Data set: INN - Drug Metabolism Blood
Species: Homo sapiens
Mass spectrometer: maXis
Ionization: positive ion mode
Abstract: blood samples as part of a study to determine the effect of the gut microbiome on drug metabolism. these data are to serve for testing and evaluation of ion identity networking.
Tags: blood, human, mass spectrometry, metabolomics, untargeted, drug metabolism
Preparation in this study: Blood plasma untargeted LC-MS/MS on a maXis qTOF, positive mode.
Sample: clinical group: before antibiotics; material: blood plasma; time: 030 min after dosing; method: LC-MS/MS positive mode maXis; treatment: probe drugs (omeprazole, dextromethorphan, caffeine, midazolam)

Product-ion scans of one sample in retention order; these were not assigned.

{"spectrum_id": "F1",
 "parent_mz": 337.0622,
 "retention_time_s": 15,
 "peaks": [[132.0032, 1], [138.0545, 2], [146.0213, 3], [158.9620, 1], [160.0366, 1], [164.9303, 1], [175.0442, 3], [178.0105, 3], [190.0125, 1], [203.0766, 3], [204.0252, 12], [217.0591, 2], [219.0361, 2], [221.0867, 2], [233.0493, 3], [235.0629, 1], [247.0694, 4], [261.0483, 1], [279.0574, 10], [291.0640, 1], [293.0717, 1], [337.0633, 100]]}

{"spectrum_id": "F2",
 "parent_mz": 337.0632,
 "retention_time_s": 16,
 "peaks": [[132.0043, 2], [138.0542, 2], [146.0184, 2], [160.0398, 1], [164.0308, 1], [175.0459, 2], [176.0502, 1], [178.0066, 2], [190.0126, 1], [203.0775, 4], [204.0252, 12], [217.0548, 3], [221.0529, 1], [221.0879, 2], [233.0510, 4], [235.0694, 1], [247.0694, 3], [261.0472, 1], [277.0448, 1], [279.0586, 13], [293.0761, 2], [337.0635, 100]]}

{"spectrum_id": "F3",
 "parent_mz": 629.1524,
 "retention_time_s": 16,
 "peaks": [[204.0262, 2], [315.0823, 13], [337.0637, 100], [338.0657, 12], [412.9716, 2], [629.1533, 5]]}

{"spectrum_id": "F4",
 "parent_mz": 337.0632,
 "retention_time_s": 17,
 "peaks": [[132.0050, 4], [138.0527, 2], [145.9890, 1], [146.0188, 2], [174.0096, 1], [175.0461, 2], [178.0136, 2], [187.0495, 1], [190.0117, 1], [203.0772, 5], [204.0257, 12], [217.0528, 1], [221.0854, 2], [233.0517, 4], [235.0566, 1], [247.0676, 5], [261.0529, 1], [275.0693, 1], [279.0577, 14], [280.0603, 1], [293.0758, 4], [337.0627, 100]]}

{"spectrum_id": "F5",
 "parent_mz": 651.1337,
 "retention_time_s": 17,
 "peaks": [[315.0813, 100], [316.0846, 10], [317.0861, 2], [337.0599, 2], [359.0444, 52], [360.0458, 5], [403.0051, 4], [651.1350, 25]]}

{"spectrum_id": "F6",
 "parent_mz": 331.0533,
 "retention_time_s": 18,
 "peaks": [[126.0269, 4], [146.0144, 4], [179.1086, 2], [181.0688, 3], [183.0676, 2], [195.0423, 2], [207.0425, 10], [215.9044, 2], [225.0577, 11], [234.0271, 3], [243.0661, 10], [244.0687, 4], [261.0748, 6], [269.0492, 4], [278.0793, 3], [287.0181, 2], [287.0565, 22], [288.0204, 3], [289.0277, 3], [305.0668, 11], [307.0774, 2], [331.0535, 100]]}

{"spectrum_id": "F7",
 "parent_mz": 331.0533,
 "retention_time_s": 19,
 "peaks": [[97.9916, 3], [123.0871, 3], [159.0719, 3], [172.9942, 4], [179.0505, 3], [181.0080, 3], [181.0781, 3], [199.0800, 3], [205.0316, 3], [207.0444, 15], [225.0567, 8], [232.0358, 4], [243.0625, 10], [245.0753, 3], [261.0763, 6], [269.0207, 3], [269.0472, 10], [280.0998, 4], [287.0559, 29], [305.0660, 23], [306.0671, 12], [331.0535, 100]]}

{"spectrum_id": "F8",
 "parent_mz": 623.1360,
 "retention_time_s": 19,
 "peaks": [[181.0654, 5], [225.0546, 4], [269.0450, 3], [287.0576, 12], [305.0670, 5], [315.0798, 2], [331.0495, 100], [331.9547, 4], [332.0523, 15], [333.0556, 4], [337.0634, 4], [349.0579, 14], [351.9576, 2], [393.9706, 3], [415.9727, 5], [455.9847, 4], [475.9936, 3], [477.9906, 5], [540.0046, 19], [541.0059, 3], [558.0170, 10], [623.1359, 42]]}

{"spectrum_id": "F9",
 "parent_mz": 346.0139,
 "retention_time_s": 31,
 "peaks": [[114.9328, 10], [117.9622, 6], [141.9837, 7], [144.9846, 9], [172.0296, 7], [182.0880, 8], [198.0079, 7], [215.0493, 14], [258.0169, 6], [284.9397, 6], [290.0363, 6], [302.0247, 100], [303.0251, 7], [303.0503, 6], [304.9824, 9], [344.0181, 10], [346.0125, 9]]}

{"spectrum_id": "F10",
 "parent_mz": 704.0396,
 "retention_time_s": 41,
 "peaks": [[210.0521, 6], [374.9241, 8], [392.8849, 8], [396.7782, 11], [452.8534, 5], [501.8645, 5], [508.9264, 8], [518.8127, 4], [598.8455, 7], [622.0212, 7], [639.9666, 5], [644.0112, 100], [644.1105, 8], [645.0162, 11], [691.0064, 6]]}

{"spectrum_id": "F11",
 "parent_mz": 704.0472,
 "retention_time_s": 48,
 "peaks": [[83.0207, 6], [288.9328, 3], [327.9619, 4], [433.7827, 3], [494.8382, 5], [528.7955, 4], [568.8693, 5], [587.8087, 5], [588.5264, 6], [602.0397, 5], [642.8463, 5], [643.8120, 6], [643.8924, 6], [643.9498, 8], [644.0164, 100], [645.0118, 11], [645.8533, 3], [655.8609, 5]]}

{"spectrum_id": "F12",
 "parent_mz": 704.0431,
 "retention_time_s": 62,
 "peaks": [[84.0787, 12], [425.9240, 3], [482.7922, 4], [510.8582, 9], [533.8041, 3], [562.7867, 3], [571.9699, 4], [596.8603, 5], [603.8660, 5], [613.2701, 5], [620.6944, 4], [623.7086, 4], [641.0056, 5], [644.0110, 100], [644.1332, 3], [644.3542, 4], [645.0162, 21], [645.0750, 4], [646.0344, 3], [656.6328, 5], [663.0158, 3], [678.1019, 4]]}

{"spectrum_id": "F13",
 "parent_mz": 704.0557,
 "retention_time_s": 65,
 "peaks": [[222.0210, 3], [280.9213, 4], [385.8279, 7], [424.8404, 4], [471.4698, 4], [481.2578, 2], [500.7328, 3], [572.8931, 4], [582.7078, 3], [594.7340, 3], [602.0359, 3], [622.0173, 3], [644.0114, 100], [645.0117, 11], [645.9791, 4], [646.0468, 4], [655.9493, 2], [657.9184, 3]]}

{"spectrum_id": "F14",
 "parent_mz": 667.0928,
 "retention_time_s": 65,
 "peaks": [[351.9640, 5], [396.9873, 4], [421.8994, 5], [422.8326, 5], [454.8730, 4], [478.9927, 8], [479.7930, 5], [490.8078, 4], [498.9091, 8], [520.7406, 7], [540.0020, 7], [558.0049, 6], [558.4108, 11], [559.8250, 4], [568.4252, 8], [572.9837, 6], [604.6806, 7], [621.9735, 15], [622.0261, 100], [622.0901, 6], [623.0209, 14], [624.0259, 7]]}

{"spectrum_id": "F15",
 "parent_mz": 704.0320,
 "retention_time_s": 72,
 "peaks": [[81.9897, 2], [83.0202, 2], [518.7886, 3], [565.8245, 2], [643.7029, 3], [643.8619, 3], [643.9435, 7], [644.0095, 100], [645.0114, 18], [645.9949, 3], [647.6219, 2], [680.3173, 2]]}

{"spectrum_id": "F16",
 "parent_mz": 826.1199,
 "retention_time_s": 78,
 "peaks": [[159.0857, 5], [168.0026, 7], [188.0703, 6], [203.0512, 8], [205.0685, 5], [205.1016, 33], [206.1035, 13], [209.0584, 8], [212.9176, 6], [353.9564, 4], [602.0209, 5], [618.4409, 5], [622.0314, 100], [623.0509, 7], [623.2443, 3], [626.4175, 4], [644.0103, 20], [653.6849, 5], [662.6974, 6], [732.8397, 4], [747.0001, 7], [809.0270, 5]]}

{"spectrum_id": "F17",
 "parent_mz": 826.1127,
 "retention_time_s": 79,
 "peaks": [[144.0776, 13], [188.0722, 43], [205.0982, 45], [206.1004, 23], [284.9912, 12], [390.9991, 6], [408.0104, 7], [419.3165, 8], [446.8038, 11], [498.3762, 14], [583.6459, 7], [587.0172, 7], [622.0309, 100], [623.0234, 22], [623.8910, 10], [640.3759, 6], [644.0090, 11], [649.0758, 8], [684.9977, 9], [724.9437, 9], [778.9222, 10], [805.9042, 12]]}

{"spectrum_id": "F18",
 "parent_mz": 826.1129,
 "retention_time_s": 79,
 "peaks": [[135.0019, 6], [175.0288, 6], [188.0688, 6], [205.0980, 34], [226.9529, 6], [415.9670, 5], [420.8902, 6], [456.0086, 6], [457.9705, 8], [499.0101, 6], [539.9974, 6], [596.0303, 6], [622.0303, 100], [623.0228, 19], [627.3284, 7], [644.0030, 23], [648.3928, 6], [674.8153, 6], [737.8314, 6], [774.4274, 6], [781.8467, 6], [788.7599, 6]]}

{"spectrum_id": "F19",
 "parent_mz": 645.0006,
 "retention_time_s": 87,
 "peaks": [[377.3663, 70], [402.9429, 97], [434.9824, 95], [440.9750, 68], [444.0031, 51], [449.8602, 62], [457.1100, 100], [490.9197, 95]]}

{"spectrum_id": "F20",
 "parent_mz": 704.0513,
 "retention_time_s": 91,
 "peaks": [[216.9155, 3], [348.7514, 3], [402.7846, 3], [446.8605, 3], [470.8958, 3], [471.3253, 2], [500.9814, 2], [603.0308, 4], [644.0086, 100], [645.0195, 20], [646.0161, 6], [658.9865, 3]]}

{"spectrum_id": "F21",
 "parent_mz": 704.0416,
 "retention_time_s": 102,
 "peaks": [[175.0337, 8], [230.9043, 3], [390.9807, 4], [416.8674, 3], [460.5421, 15], [493.8493, 3], [499.8749, 4], [550.8459, 3], [589.8047, 3], [597.8597, 3], [614.7886, 5], [621.0890, 5], [630.1978, 3], [632.8868, 4], [640.7240, 4], [640.8474, 4], [643.1743, 3], [644.0103, 100], [644.9243, 4], [645.0134, 16], [645.9995, 6], [646.0408, 5]]}

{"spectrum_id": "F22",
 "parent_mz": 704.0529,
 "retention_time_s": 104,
 "peaks": [[84.0810, 6], [362.8151, 5], [430.9619, 4], [465.0217, 3], [473.8974, 3], [476.8759, 3], [480.9435, 4], [534.8266, 3], [537.8343, 4], [568.8472, 3], [581.9753, 5], [632.7347, 4], [640.7186, 5], [644.0128, 100], [645.0118, 16], [645.4744, 4], [647.0139, 9], [648.5604, 4], [680.6951, 3]]}

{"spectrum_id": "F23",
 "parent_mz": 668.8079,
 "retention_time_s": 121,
 "peaks": [[84.0444, 4], [187.0754, 7], [261.0486, 6], [270.9388, 5], [356.8996, 7], [439.1598, 5], [445.9226, 9], [477.9909, 4], [481.8581, 5], [501.0244, 7], [526.8448, 6], [567.9259, 8], [582.2922, 5], [612.7712, 5], [622.0273, 100], [623.0309, 9], [625.0288, 9], [642.2173, 10], [668.8110, 9]]}

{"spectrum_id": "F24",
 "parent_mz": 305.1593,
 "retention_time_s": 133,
 "peaks": [[201.0118, 12], [240.0374, 8], [247.0794, 12], [275.1924, 9], [286.1117, 5], [305.1584, 100]]}

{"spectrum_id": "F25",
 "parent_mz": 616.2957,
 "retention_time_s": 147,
 "peaks": [[163.9513, 54], [185.9520, 42], [232.9939, 65], [248.9844, 49], [249.9259, 44], [267.9443, 65], [271.0361, 63], [287.9500, 45], [331.9540, 100], [350.1335, 54], [353.9546, 45], [379.1740, 43], [385.9722, 44], [395.9557, 48], [413.9706, 43], [414.1629, 43], [455.9941, 98], [535.3002, 52], [540.0123, 51], [558.0187, 55], [579.5283, 44], [616.2964, 80]]}

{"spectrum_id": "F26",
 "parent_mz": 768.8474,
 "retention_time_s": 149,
 "peaks": [[136.0852, 15], [187.0730, 12], [188.0830, 17], [194.0999, 13], [214.0869, 12], [230.0784, 14], [232.9873, 24], [296.1267, 14], [342.1583, 13], [445.2531, 21], [446.1549, 17], [493.9669, 14], [620.8442, 13], [645.3331, 43], [676.8275, 16], [680.2623, 13], [716.3996, 17], [737.2623, 17], [745.7955, 14], [748.7670, 20], [765.7246, 13], [768.8461, 100]]}

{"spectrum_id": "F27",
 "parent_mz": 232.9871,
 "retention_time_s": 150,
 "peaks": [[104.0413, 12], [133.0660, 9], [153.0325, 15], [171.0385, 10], [215.0933, 8], [232.9849, 100]]}

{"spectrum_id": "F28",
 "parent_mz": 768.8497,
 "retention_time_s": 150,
 "peaks": [[182.0838, 7], [187.0732, 11], [213.0963, 7], [232.9854, 9], [234.9907, 6], [238.0842, 5], [242.0804, 7], [256.0922, 7], [274.1023, 9], [320.1239, 7], [331.2054, 5], [375.1188, 5], [432.1745, 6], [442.9747, 6], [445.2565, 24], [460.1732, 13], [623.2964, 5], [645.3336, 21], [646.3389, 12], [676.3322, 8], [758.4094, 13], [768.8448, 100]]}

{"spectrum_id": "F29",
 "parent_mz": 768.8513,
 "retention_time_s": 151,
 "peaks": [[182.0809, 13], [230.0846, 6], [233.1676, 6], [239.1019, 11], [240.1008, 8], [290.9543, 7], [412.9946, 5], [440.1803, 8], [445.2574, 9], [482.2656, 5], [484.1845, 7], [498.2603, 6], [574.2984, 8], [645.3121, 14], [646.3205, 7], [721.8224, 6], [735.5725, 7], [761.3021, 6], [766.0505, 9], [766.2360, 6], [767.3422, 6], [768.8461, 100]]}

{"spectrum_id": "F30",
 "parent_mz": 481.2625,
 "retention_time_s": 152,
 "peaks": [[102.0531, 12], [139.0535, 9], [161.0213, 10], [195.0992, 10], [227.9864, 10], [232.9855, 21], [267.9698, 7], [268.1637, 9], [328.1833, 7], [328.2543, 9], [334.7310, 12], [353.0234, 8], [363.8662, 14], [402.2355, 14], [404.0536, 11], [418.9951, 13], [422.9068, 14], [428.9699, 14], [438.1206, 18], [442.9378, 7], [464.8699, 9], [481.2621, 100]]}
